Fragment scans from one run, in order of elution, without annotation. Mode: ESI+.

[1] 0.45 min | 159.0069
M/Z,Abundance
61.0111,42
90.9768,3
98.9754,2
107.0000,11
116.0053,26
116.9659,2
116.9859,2
140.9959,3
143.9831,3
159.0067,100

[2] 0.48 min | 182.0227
M/Z,Abundance
61.0111,34
79.0214,47
92.9381,8
110.9487,10
123.9387,8
137.9544,12
155.9649,11
159.0067,100
165.0910,11
169.9441,12

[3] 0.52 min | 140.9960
M/Z,Abundance
56.9653,3
61.0111,100
76.9984,16
79.0214,4
86.0036,46
95.0088,11
97.0076,12
98.0134,3
99.0033,6
109.0195,6

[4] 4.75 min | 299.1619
M/Z,Abundance
153.9644,5
170.0724,5
210.9086,4
227.1046,80
299.1617,100

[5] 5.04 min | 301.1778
M/Z,Abundance
286.0472,100
301.1776,25

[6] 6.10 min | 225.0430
M/Z,Abundance
173.9067,1
207.0318,2
209.0114,2
220.8842,1
225.0429,100

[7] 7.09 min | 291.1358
M/Z,Abundance
76.0506,4
231.0547,12
267.8827,11
291.1357,100

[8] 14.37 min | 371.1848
M/Z,Abundance
137.0596,14
233.1173,14
234.1254,23
235.1323,16
270.0877,13
300.0970,15
301.1074,12
325.1435,12
340.1660,14
371.1843,100

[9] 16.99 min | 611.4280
M/Z,Abundance
299.1982,100
317.2085,6
335.2194,41
611.4269,19

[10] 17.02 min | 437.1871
M/Z,Abundance
90.9767,50
97.9706,4
301.2113,100
369.1983,6
437.1926,30

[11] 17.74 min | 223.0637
M/Z,Abundance
91.0571,10
140.8412,4
207.0323,11
209.0113,9
223.0639,100

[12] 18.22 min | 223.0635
M/Z,Abundance
83.0651,5
83.0716,6
91.0573,12
122.9624,5
207.0322,12
209.0122,6
223.0639,100

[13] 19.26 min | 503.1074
M/Z,Abundance
73.0472,17
91.0574,49
149.0449,32
167.0555,81
239.0953,15
281.0508,12
299.0617,100
344.9766,23
359.0270,12
415.0359,12

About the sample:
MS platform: Q Exactive
Preparation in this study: Pooled natural product library plates 8, 10, 18, 20 and 28 analysed by LC-MS/MS on a Q Exactive with varying in-source fragmentation energies and ddMS2 collision energies.
Sample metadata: material: NIH natural products library pooled plates 8, 10, 18, 20, 28; method: ddMS2 collision energy 20 eV with in-source fragmentation; run type: standard
Data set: IIN - Benchmarking dataset - NIH Natural Products - Dilutions and in-source fragmentation experiments
